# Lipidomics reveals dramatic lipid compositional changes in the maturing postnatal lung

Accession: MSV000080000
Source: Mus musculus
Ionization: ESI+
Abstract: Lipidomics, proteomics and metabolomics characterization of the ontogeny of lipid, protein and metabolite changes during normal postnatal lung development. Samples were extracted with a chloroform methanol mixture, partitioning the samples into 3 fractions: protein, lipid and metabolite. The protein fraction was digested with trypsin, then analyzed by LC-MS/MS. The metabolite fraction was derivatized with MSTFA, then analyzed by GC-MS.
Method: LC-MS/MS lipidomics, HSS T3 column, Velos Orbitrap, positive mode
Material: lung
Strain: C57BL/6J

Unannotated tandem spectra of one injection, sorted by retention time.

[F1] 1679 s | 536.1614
mz | Rel. Int.
----- | -----
149.044 | 46
167.055 | 18
184.072 | 9
221.083 | 10
223.062 | 8
239.093 | 6
281.049 | 50
299.060 | 100
341.015 | 6
344.974 | 25
359.026 | 16
415.034 | 34

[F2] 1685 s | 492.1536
mz | Rel. Int.
----- | -----
263.109 | 4
289.269 | 7
295.128 | 4
387.176 | 11
404.106 | 5
429.276 | 7
432.312 | 19
433.246 | 12
434.254 | 8
435.695 | 5
447.294 | 100
448.465 | 8
457.027 | 16
473.321 | 6
474.316 | 66
475.380 | 48

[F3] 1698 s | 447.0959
mz | Rel. Int.
----- | -----
85.122 | 15
141.043 | 58
148.934 | 7
163.081 | 6
223.065 | 16
253.164 | 9
289.059 | 62
307.224 | 37
312.110 | 6
343.039 | 4
373.292 | 7
387.005 | 5
389.188 | 5
402.280 | 15
404.281 | 4
429.088 | 97
430.254 | 14
431.116 | 100
432.256 | 4

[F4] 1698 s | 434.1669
mz | Rel. Int.
----- | -----
98.984 | 18
163.059 | 10
216.137 | 4
231.147 | 11
237.078 | 100
364.021 | 5

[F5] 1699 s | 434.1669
mz | Rel. Int.
----- | -----
237.021 | 36
322.925 | 4
385.092 | 100
416.267 | 8
417.074 | 30

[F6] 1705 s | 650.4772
mz | Rel. Int.
----- | -----
184.131 | 8
353.272 | 5
470.451 | 6
488.430 | 100
591.515 | 8
592.595 | 5
595.222 | 24
632.324 | 13

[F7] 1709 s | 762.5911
mz | Rel. Int.
----- | -----
183.965 | 100
185.053 | 12
186.028 | 4
577.497 | 47
621.449 | 10
719.124 | 6
730.581 | 6
744.410 | 20
745.452 | 8
762.588 | 10

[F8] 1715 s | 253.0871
mz | Rel. Int.
----- | -----
138.103 | 30
139.095 | 7
156.199 | 5
178.104 | 15
193.102 | 9
194.200 | 5
195.122 | 14
196.156 | 73
210.228 | 5
210.977 | 27
217.175 | 8
221.238 | 5
235.149 | 100
236.221 | 40

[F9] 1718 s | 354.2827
mz | Rel. Int.
----- | -----
103.051 | 100
175.048 | 68
336.207 | 10
337.258 | 32

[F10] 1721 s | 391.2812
mz | Rel. Int.
----- | -----
113.073 | 24
148.985 | 100
166.998 | 20
261.025 | 19
279.107 | 99
373.329 | 12
374.277 | 5

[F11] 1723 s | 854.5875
mz | Rel. Int.
----- | -----
184.007 | 72
668.490 | 7
669.550 | 46
767.602 | 6
794.548 | 5
795.512 | 8
811.654 | 5
818.722 | 9
836.609 | 100
837.557 | 5

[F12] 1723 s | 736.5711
mz | Rel. Int.
----- | -----
184.072 | 100
185.076 | 25
186.076 | 11

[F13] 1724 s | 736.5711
mz | Rel. Int.
----- | -----
184.025 | 100
185.023 | 36
186.041 | 12
574.399 | 9
677.464 | 7
718.529 | 14

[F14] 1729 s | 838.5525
mz | Rel. Int.
----- | -----
479.283 | 6
653.529 | 100
779.596 | 21
794.483 | 4
820.609 | 13

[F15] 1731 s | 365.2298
mz | Rel. Int.
----- | -----
177.039 | 9
193.034 | 48
195.049 | 36
209.029 | 4
211.044 | 80
229.106 | 6
245.101 | 40
247.117 | 14
261.096 | 95
263.111 | 24
266.283 | 5
279.106 | 100
297.170 | 4
313.163 | 19
315.179 | 15
331.174 | 9

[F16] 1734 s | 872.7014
mz | Rel. Int.
----- | -----
184.007 | 49
687.664 | 100
688.621 | 5
754.776 | 6
770.462 | 5
785.617 | 8
812.627 | 8
813.398 | 6
854.622 | 15
855.765 | 6

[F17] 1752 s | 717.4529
mz | Rel. Int.
----- | -----
184.034 | 6
191.151 | 5
532.184 | 7
576.637 | 5
644.393 | 25
657.424 | 5
699.621 | 16
700.413 | 100

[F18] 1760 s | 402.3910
mz | Rel. Int.
----- | -----
100.112 | 39
128.953 | 14
183.029 | 11
183.930 | 12
184.071 | 14
283.261 | 100
288.075 | 13
311.293 | 38
313.299 | 34
316.127 | 12
366.320 | 28
378.369 | 11
384.329 | 61

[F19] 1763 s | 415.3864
mz | Rel. Int.
----- | -----
171.139 | 8
217.000 | 8
221.145 | 14
267.193 | 13
271.205 | 8
275.097 | 11
277.190 | 11
299.185 | 11
301.131 | 19
323.184 | 10
327.066 | 19
328.000 | 10
333.030 | 8
341.068 | 55
352.146 | 11
354.913 | 22
355.760 | 16
357.089 | 40
370.277 | 24
373.051 | 9
397.355 | 100
398.390 | 43

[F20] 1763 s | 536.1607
mz | Rel. Int.
----- | -----
124.999 | 9
149.044 | 54
163.014 | 12
167.054 | 23
184.072 | 6
221.083 | 9
223.062 | 8
225.041 | 6
239.093 | 6
281.049 | 45
299.060 | 100
341.015 | 5
344.974 | 33
359.026 | 13
395.349 | 6
415.034 | 15
476.318 | 12

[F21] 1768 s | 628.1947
mz | Rel. Int.
----- | -----
184.049 | 21
223.032 | 22
341.237 | 91
342.292 | 31
343.219 | 14
355.109 | 33
371.069 | 55
383.257 | 45
389.214 | 15
443.382 | 20
445.127 | 21
467.494 | 13
547.344 | 14
552.512 | 15
568.222 | 19
569.265 | 18
570.379 | 18
584.340 | 20
593.216 | 36
609.541 | 37
610.377 | 100
611.479 | 35

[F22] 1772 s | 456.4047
mz | Rel. Int.
----- | -----
295.279 | 9
397.266 | 100
398.257 | 26
438.262 | 10
439.203 | 11

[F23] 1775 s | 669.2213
mz | Rel. Int.
----- | -----
184.040 | 12
423.328 | 28
429.029 | 13
433.208 | 18
437.185 | 18
457.321 | 12
485.302 | 12
545.459 | 36
568.325 | 16
571.513 | 89
582.654 | 16
608.376 | 27
609.402 | 69
610.585 | 27
611.408 | 32
633.116 | 24
647.772 | 13
650.628 | 34
651.468 | 100
652.335 | 17
659.273 | 18
660.515 | 13

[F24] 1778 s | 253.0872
mz | Rel. Int.
----- | -----
138.077 | 33
178.121 | 13
193.125 | 6
195.042 | 14
196.167 | 66
210.972 | 24
235.132 | 100
236.140 | 40

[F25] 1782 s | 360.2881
mz | Rel. Int.
----- | -----
121.134 | 17
133.060 | 15
135.034 | 23
147.088 | 17
149.060 | 18
161.110 | 26
163.123 | 20
173.115 | 22
175.104 | 32
187.101 | 26
189.182 | 15
201.135 | 29
203.071 | 15
213.142 | 15
215.144 | 28
227.149 | 23
241.167 | 15
269.182 | 28
283.134 | 25
293.183 | 55
311.210 | 57
343.233 | 100

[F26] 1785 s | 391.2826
mz | Rel. Int.
----- | -----
113.058 | 34
148.976 | 85
167.049 | 23
261.074 | 27
279.057 | 100
373.194 | 8

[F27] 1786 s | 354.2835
mz | Rel. Int.
----- | -----
103.019 | 100
175.054 | 65
337.214 | 34

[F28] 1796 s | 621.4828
mz | Rel. Int.
----- | -----
124.999 | 6
184.072 | 100
185.076 | 32
186.076 | 17

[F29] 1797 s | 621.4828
mz | Rel. Int.
----- | -----
184.015 | 100
185.026 | 37
186.028 | 17
603.454 | 19

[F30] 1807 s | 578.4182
mz | Rel. Int.
----- | -----
104.107 | 48
184.072 | 100
560.405 | 10
578.415 | 18

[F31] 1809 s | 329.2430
mz | Rel. Int.
----- | -----
123.032 | 5
175.032 | 13
177.051 | 9
187.142 | 14
194.983 | 4
250.959 | 42
252.170 | 4
253.032 | 100
253.940 | 8
255.170 | 10
268.286 | 4
269.208 | 14
311.209 | 63
312.219 | 17
314.745 | 5
320.291 | 24

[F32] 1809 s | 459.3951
mz | Rel. Int.
----- | -----
106.052 | 3
134.001 | 7
158.001 | 5
158.991 | 4
175.027 | 41
237.112 | 4
255.120 | 3
266.032 | 3
281.266 | 3
309.870 | 5
347.139 | 16
399.260 | 6
400.665 | 4
403.201 | 48
459.397 | 100

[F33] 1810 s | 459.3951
mz | Rel. Int.
----- | -----
134.047 | 10
153.134 | 7
165.042 | 8
211.141 | 6
323.366 | 6
353.318 | 6
386.352 | 6
396.299 | 6
397.213 | 10
399.302 | 46
400.309 | 7
401.351 | 14
402.194 | 10
403.202 | 100
414.437 | 8
415.295 | 11
417.449 | 12
424.257 | 11
427.394 | 12
441.291 | 73
442.336 | 33
450.273 | 11

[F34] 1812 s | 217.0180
mz | Rel. Int.
----- | -----
113.049 | 5
115.052 | 5
123.127 | 5
133.101 | 12
139.046 | 7
155.041 | 32
156.097 | 6
157.115 | 65
158.138 | 31
159.179 | 19
173.151 | 40
175.040 | 17
175.922 | 5
181.100 | 5
189.197 | 12
199.110 | 100

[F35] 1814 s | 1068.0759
mz | Rel. Int.
----- | -----
112.075 | 100
576.079 | 41
604.074 | 90

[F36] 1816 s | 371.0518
mz | Rel. Int.
----- | -----
129.066 | 6
147.096 | 6
194.980 | 26
241.085 | 7
259.130 | 20
268.707 | 5
294.959 | 18
311.204 | 37
312.343 | 9
328.952 | 100
352.310 | 4
353.095 | 33
354.968 | 15

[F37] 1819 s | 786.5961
mz | Rel. Int.
----- | -----
183.994 | 100
502.340 | 9
601.536 | 18
643.785 | 7
644.608 | 7
727.473 | 4
768.483 | 10

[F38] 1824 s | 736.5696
mz | Rel. Int.
----- | -----
124.999 | 7
184.072 | 100
185.076 | 23
186.076 | 10

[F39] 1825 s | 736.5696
mz | Rel. Int.
----- | -----
184.004 | 100
185.018 | 28
186.053 | 14
654.566 | 5
718.549 | 14

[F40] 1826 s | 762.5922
mz | Rel. Int.
----- | -----
184.007 | 100
185.047 | 8
219.181 | 9
220.133 | 10
577.525 | 23
621.472 | 6
740.590 | 4
744.642 | 14
745.395 | 11

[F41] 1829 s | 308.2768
mz | Rel. Int.
----- | -----
138.177 | 13
139.130 | 13
155.134 | 6
178.201 | 11
179.152 | 20
210.194 | 5
211.119 | 9
235.131 | 17
236.190 | 100
248.295 | 14
249.060 | 11
250.213 | 31
251.245 | 99
263.116 | 4
267.079 | 6
280.260 | 11
290.312 | 28
291.197 | 28

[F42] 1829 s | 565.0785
mz | Rel. Int.
----- | -----
100.111 | 6
109.099 | 6
116.968 | 10
121.071 | 4
184.072 | 18
195.035 | 100
196.847 | 4
268.948 | 8
270.332 | 4
310.995 | 9
329.006 | 19
353.042 | 4
371.054 | 21
383.181 | 5
503.465 | 4

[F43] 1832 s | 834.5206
mz | Rel. Int.
----- | -----
184.086 | 41
268.798 | 7
333.053 | 7
355.178 | 16
356.039 | 10
357.078 | 12
509.522 | 8
550.307 | 20
649.565 | 42
651.641 | 18
691.782 | 9
693.311 | 14
747.595 | 100
749.251 | 17
750.300 | 8
774.523 | 19
775.565 | 66
777.372 | 10
791.232 | 8
798.644 | 10
816.538 | 60
825.382 | 12

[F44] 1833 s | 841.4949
mz | Rel. Int.
----- | -----
183.982 | 17
359.332 | 16
385.250 | 8
506.298 | 7
655.624 | 8
656.647 | 100
669.436 | 7
699.281 | 5
743.628 | 6
756.580 | 32
781.390 | 9
782.675 | 11
783.621 | 6
799.635 | 4
822.948 | 6
823.588 | 42
832.139 | 5

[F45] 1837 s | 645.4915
mz | Rel. Int.
----- | -----
184.012 | 100
462.385 | 4
585.424 | 6
586.345 | 39
627.628 | 10

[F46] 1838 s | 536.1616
mz | Rel. Int.
----- | -----
149.044 | 44
167.054 | 18
221.083 | 10
223.062 | 8
239.093 | 6
281.049 | 48
299.060 | 100
341.016 | 6
344.974 | 22
359.026 | 15
415.034 | 39

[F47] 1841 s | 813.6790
mz | Rel. Int.
----- | -----
184.007 | 100
606.464 | 4
627.609 | 6
628.537 | 71
629.477 | 4
673.554 | 5
726.662 | 4
728.423 | 10
754.487 | 8
755.431 | 6
756.610 | 5
795.656 | 31
796.682 | 9

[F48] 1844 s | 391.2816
mz | Rel. Int.
----- | -----
85.102 | 17
99.132 | 4
113.047 | 38
141.108 | 11
148.968 | 100
166.970 | 22
233.108 | 28
251.190 | 6
260.329 | 6
261.154 | 30
279.105 | 94
289.181 | 18
373.277 | 9

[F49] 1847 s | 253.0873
mz | Rel. Int.
----- | -----
138.061 | 28
178.177 | 20
181.108 | 5
193.085 | 10
194.174 | 4
195.148 | 14
196.117 | 74
210.201 | 4
210.958 | 26
217.183 | 5
235.147 | 100
236.164 | 43

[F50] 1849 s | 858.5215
mz | Rel. Int.
----- | -----
184.132 | 35
342.143 | 11
490.521 | 7
524.425 | 10
574.403 | 7
603.329 | 7
673.662 | 95
675.566 | 6
711.481 | 9
717.577 | 9
744.388 | 6
771.562 | 72
773.807 | 10
796.611 | 9
798.606 | 19
799.535 | 39
808.395 | 8
814.575 | 11
815.638 | 13
822.545 | 47
840.687 | 100
841.535 | 13

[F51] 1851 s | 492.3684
mz | Rel. Int.
----- | -----
125.925 | 100
432.133 | 4
447.370 | 26
474.318 | 88
475.247 | 6

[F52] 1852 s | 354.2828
mz | Rel. Int.
----- | -----
103.027 | 100
175.081 | 76
336.307 | 9
337.211 | 36

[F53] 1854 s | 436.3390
mz | Rel. Int.
----- | -----
97.986 | 5
98.984 | 75
100.112 | 100
118.030 | 5
145.192 | 6
196.167 | 7
210.947 | 8
418.404 | 20

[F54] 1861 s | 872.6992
mz | Rel. Int.
----- | -----
184.008 | 40
608.568 | 6
687.653 | 100
688.451 | 7
785.501 | 12
812.605 | 9
813.482 | 7
829.653 | 5
854.807 | 7
855.747 | 12

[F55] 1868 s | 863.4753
mz | Rel. Int.
----- | -----
381.223 | 7
407.233 | 10
461.253 | 4
479.218 | 62
487.248 | 8
505.224 | 100
845.458 | 15

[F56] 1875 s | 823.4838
mz | Rel. Int.
----- | -----
184.038 | 18
267.184 | 9
329.205 | 8
359.267 | 42
385.265 | 51
465.198 | 7
496.359 | 9
497.385 | 8
624.216 | 12
669.493 | 11
682.509 | 16
693.628 | 10
711.416 | 8
731.413 | 14
741.504 | 9
749.570 | 11
763.422 | 9
764.599 | 52
779.263 | 13
787.619 | 9
805.509 | 100
806.497 | 20

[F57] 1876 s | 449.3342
mz | Rel. Int.
----- | -----
229.050 | 7
257.223 | 12
277.221 | 5
289.316 | 7
362.405 | 6
371.132 | 10
373.164 | 5
375.382 | 9
382.040 | 7
387.240 | 6
389.347 | 24
390.361 | 9
391.268 | 9
395.293 | 8
403.266 | 8
404.317 | 8
406.218 | 7
414.228 | 7
431.294 | 100
432.261 | 18
433.202 | 21
439.773 | 5

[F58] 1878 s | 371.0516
mz | Rel. Int.
----- | -----
128.955 | 7
147.083 | 4
194.952 | 21
241.018 | 7
259.101 | 22
268.973 | 6
295.028 | 17
311.115 | 25
312.195 | 4
328.968 | 100
353.064 | 25
355.057 | 14

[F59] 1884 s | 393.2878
mz | Rel. Int.
----- | -----
113.123 | 32
114.086 | 27
123.151 | 4
148.969 | 73
149.982 | 78
150.995 | 47
154.962 | 5
167.016 | 11
167.976 | 13
168.989 | 13
261.061 | 9
262.063 | 16
263.145 | 22
279.166 | 19
280.094 | 73
281.115 | 100
301.311 | 11
319.322 | 41
333.241 | 29
335.320 | 8
375.304 | 47
376.022 | 6

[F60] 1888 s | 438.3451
mz | Rel. Int.
----- | -----
392.247 | 23
393.295 | 100
420.274 | 15
421.281 | 8

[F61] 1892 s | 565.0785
mz | Rel. Int.
----- | -----
92.082 | 7
114.843 | 7
122.162 | 7
136.100 | 6
167.054 | 7
184.072 | 20
195.035 | 100
219.103 | 6
245.156 | 7
313.080 | 6
329.005 | 27
371.051 | 64
393.342 | 7
399.260 | 6
477.002 | 10
481.325 | 6

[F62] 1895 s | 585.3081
mz | Rel. Int.
----- | -----
195.046 | 20
256.089 | 13
278.914 | 19
311.044 | 14
384.058 | 17
425.415 | 17
460.700 | 15
461.491 | 30
485.217 | 13
493.724 | 15
500.202 | 13
511.329 | 15
522.253 | 12
523.283 | 14
524.589 | 33
527.340 | 63
540.414 | 48
542.337 | 78
563.275 | 41
567.483 | 100
568.368 | 49
570.363 | 16

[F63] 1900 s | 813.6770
mz | Rel. Int.
----- | -----
183.994 | 100
627.682 | 8
628.576 | 68
673.551 | 5
728.527 | 4
739.486 | 5
754.607 | 6
756.628 | 5
795.583 | 21
796.620 | 10
